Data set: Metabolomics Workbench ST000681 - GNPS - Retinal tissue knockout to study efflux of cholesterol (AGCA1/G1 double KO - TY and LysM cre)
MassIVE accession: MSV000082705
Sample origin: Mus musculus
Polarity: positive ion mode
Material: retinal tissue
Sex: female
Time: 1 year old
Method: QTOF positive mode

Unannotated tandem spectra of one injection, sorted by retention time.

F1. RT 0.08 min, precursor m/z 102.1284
60.0441;100%
60.0810;20%

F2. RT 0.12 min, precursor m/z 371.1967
59.0634;100%
129.0545;5%
147.0674;4%
149.0202;6%
227.1352;5%
250.9742;4%
259.1920;5%
279.0955;25%
341.0942;25%
341.1620;14%
341.2544;6%
366.1406;5%
366.2028;6%
366.2628;90%
371.2009;33%

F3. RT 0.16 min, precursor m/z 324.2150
59.0516;21%
87.0463;13%
101.0606;7%
115.0758;30%
131.0671;9%
149.0225;40%
172.9883;13%
173.0840;10%
173.1202;30%
175.1335;10%
181.0693;7%
203.1317;9%
205.0855;13%
215.1258;100%
215.1520;7%
231.1584;8%
241.1223;7%
271.1918;17%
279.1662;29%
289.2014;66%
307.1768;23%
307.2121;69%

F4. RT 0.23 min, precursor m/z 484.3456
59.0488;6%
87.0419;6%
101.0556;21%
131.0626;6%
159.0545;5%
159.0938;13%
175.1247;10%
177.1037;8%
217.1311;12%
217.1419;6%
233.1647;9%
275.1250;5%
327.1927;7%
383.3108;6%
467.2961;100%
467.3316;8%
467.3504;5%

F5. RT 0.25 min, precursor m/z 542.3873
101.0606;4%
175.1316;4%
217.1451;6%
467.3210;34%
484.2726;4%
484.3495;87%
525.3554;14%
525.3824;5%
542.3900;100%

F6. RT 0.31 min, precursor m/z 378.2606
88.1094;9%
100.1070;46%
212.0879;19%
250.9691;15%
255.2200;17%
272.0711;13%
273.9751;18%
274.9638;58%
275.9639;51%
291.9815;34%
292.9709;73%
293.9735;100%
295.1497;32%
296.9954;20%
297.0451;12%
298.0553;32%
325.1953;15%
335.9919;10%
343.1532;14%
343.2176;22%
361.1995;13%
361.2894;10%

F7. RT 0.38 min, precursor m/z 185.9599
126.0214;23%
185.9573;100%

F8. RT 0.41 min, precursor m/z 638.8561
136.9410;29%
218.9426;39%
234.9177;70%
268.8335;29%
284.9728;32%
292.8741;100%
294.8739;69%
300.9472;56%
316.9180;69%
332.8943;51%
414.9026;41%
448.8116;31%
464.9471;43%
512.8762;70%
530.8213;50%
540.8849;39%
546.9550;34%
610.8519;64%
628.8044;53%
628.9648;46%
629.3099;50%
638.8643;69%

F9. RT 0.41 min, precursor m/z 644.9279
136.9397;54%
218.9429;48%
234.9156;30%
268.8318;23%
284.9717;31%
292.8752;100%
294.8731;62%
300.9474;82%
316.9199;57%
332.8958;23%
382.9521;29%
448.8150;33%
464.9527;66%
480.9276;47%
512.8750;25%
546.7866;53%
546.9566;63%
610.8522;35%
628.9659;30%
629.3133;32%
638.8578;60%
644.9352;99%

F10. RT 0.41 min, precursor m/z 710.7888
136.9390;33%
218.9439;64%
234.9148;40%
268.8331;30%
284.9735;44%
292.8758;100%
294.8748;29%
300.9466;93%
316.9205;65%
382.9524;32%
448.8132;44%
464.9516;73%
480.9292;43%
512.8761;29%
514.8741;28%
530.8184;35%
546.7900;58%
546.9578;75%
562.9290;36%
612.8465;54%
644.7747;38%
644.9302;93%

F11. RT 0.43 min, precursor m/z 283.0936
136.9442;5%
138.9389;100%
160.9037;6%
202.9694;12%
220.9423;21%
221.0704;4%
283.0954;100%

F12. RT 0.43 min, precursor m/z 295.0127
112.8969;6%
114.8936;25%
136.9424;6%
138.9388;9%
202.9692;3%
209.0592;2%
212.9696;7%
220.9475;6%
221.0559;2%
221.1144;2%
282.2122;2%
283.0490;2%
283.0961;35%
283.1311;24%
295.0141;100%

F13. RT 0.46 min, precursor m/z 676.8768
136.9393;26%
218.9427;59%
234.9155;54%
300.9438;36%
301.1368;13%
316.9213;92%
317.0591;9%
332.8959;32%
398.9226;24%
414.8967;19%
425.1365;14%
429.2172;100%
480.9299;50%
496.8947;24%
496.9905;10%
497.1683;13%
497.2377;14%
512.8851;13%
578.9025;39%
579.2448;13%
579.3218;16%
579.3578;11%

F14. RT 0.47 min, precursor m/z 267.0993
121.0688;4%
123.0778;4%
124.0371;2%
129.0549;2%
133.1020;7%
136.9405;40%
137.0457;4%
137.0757;4%
137.1003;11%
166.9528;3%
195.1028;2%
203.0652;3%
207.1051;4%
221.1904;2%
249.1768;5%
267.1023;100%

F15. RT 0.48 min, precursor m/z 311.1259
114.8950;4%
136.9403;6%
209.1159;9%
218.9424;18%
237.1133;12%
255.1224;5%
267.0997;10%
267.1541;6%
277.0833;96%
300.9499;9%
301.1039;7%
301.1387;100%
311.1248;69%

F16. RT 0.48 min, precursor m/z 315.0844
59.0635;10%
150.9757;3%
209.1147;12%
218.9430;8%
229.1281;2%
232.9908;3%
237.1127;11%
255.1225;5%
267.1017;7%
267.1298;3%
267.1679;4%
277.0840;53%
300.9469;5%
301.0772;3%
301.0953;3%
301.1404;54%
311.0853;9%
311.1259;44%
311.1707;23%
315.0845;100%

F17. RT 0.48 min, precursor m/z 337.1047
59.0638;16%
209.1143;14%
218.9425;6%
233.0913;6%
237.1127;15%
255.1011;6%
255.1288;15%
267.1007;13%
277.0842;60%
277.1221;11%
300.9416;9%
301.0955;9%
301.1441;63%
311.0848;6%
311.0973;11%
311.1271;51%
311.1641;29%
311.2172;6%
315.0850;100%
315.1187;31%
315.1701;50%
315.2524;7%

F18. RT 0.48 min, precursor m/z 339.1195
135.0810;5%
136.9379;6%
209.0561;6%
209.1159;7%
237.1124;8%
255.1110;6%
265.0804;5%
267.1001;7%
277.0859;33%
300.9464;12%
301.1440;38%
301.1667;7%
311.1266;44%
311.1704;7%
311.1841;8%
315.0874;61%
315.1198;15%
315.1482;9%
315.1759;20%
337.1252;100%
337.1792;17%
337.2112;10%

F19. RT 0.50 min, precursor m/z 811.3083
425.1357;100%
453.1685;39%
811.3099;11%

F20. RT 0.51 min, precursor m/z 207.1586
59.0518;15%
67.0556;5%
73.0677;100%
79.0567;23%
117.0687;7%
119.0499;42%
119.0895;32%
123.0751;7%
123.0869;14%
131.1011;30%
133.0601;30%
135.0759;7%
135.1210;30%
149.0892;8%
149.1263;31%

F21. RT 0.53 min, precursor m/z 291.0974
135.0807;12%
149.0220;100%
150.0254;11%
151.0297;16%
205.0841;9%
279.0897;4%
279.1587;9%
281.1119;10%
281.1393;15%
281.1614;8%
281.1797;5%
291.0933;5%

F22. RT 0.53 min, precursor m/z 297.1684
59.0635;9%
133.0651;98%
135.0835;10%
147.0645;7%
149.0226;100%
150.0273;39%
151.0281;18%
205.0901;18%
206.0857;6%
207.0894;6%
274.1692;9%
279.1561;23%
279.2276;8%
280.1656;10%
281.1139;12%
281.1461;52%
281.2024;7%
291.0779;8%
291.1033;12%
291.1447;8%
291.1624;7%
291.1935;10%

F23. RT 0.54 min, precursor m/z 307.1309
133.0648;75%
147.1152;8%
149.0210;63%
150.0272;35%
151.0240;7%
205.0851;13%
261.0957;13%
263.1935;7%
279.1278;6%
279.1610;24%
281.1099;14%
281.1383;26%
281.1591;11%
291.0847;10%
291.1154;8%
291.1340;18%
291.1975;6%
291.2112;8%
297.1075;7%
297.1429;100%
297.2118;9%
297.2412;22%

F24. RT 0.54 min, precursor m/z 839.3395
425.1361;30%
453.1669;100%
839.3406;19%

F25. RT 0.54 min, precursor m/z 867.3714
451.7299;5%
453.1664;100%
454.0568;15%
454.2527;5%
454.3938;22%
454.7211;19%
454.8818;14%
455.0626;9%
867.3699;32%

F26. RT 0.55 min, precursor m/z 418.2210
115.0605;8%
119.0505;5%
119.0860;100%
120.0890;95%
121.0928;22%
122.0952;5%
135.0806;15%
136.0806;5%
136.0889;6%
293.1168;8%
293.1533;6%
293.1764;7%
293.2068;18%
418.2203;61%

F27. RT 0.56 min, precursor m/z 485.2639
71.0629;5%
133.0654;15%
279.1250;4%
297.1349;20%
431.2097;10%
437.1940;100%
485.2664;5%

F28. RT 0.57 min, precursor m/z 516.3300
102.1292;72%
297.1343;20%
431.2114;8%
437.1946;100%
485.2666;10%
516.3293;64%

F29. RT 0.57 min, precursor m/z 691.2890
437.1938;100%
453.1674;79%
516.3329;24%
675.3139;6%

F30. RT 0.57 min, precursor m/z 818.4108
119.0860;11%
281.1374;6%
387.1813;24%
404.2079;18%
415.2132;100%
432.2387;67%
437.1952;35%
453.1689;51%
516.3329;9%
818.4122;25%
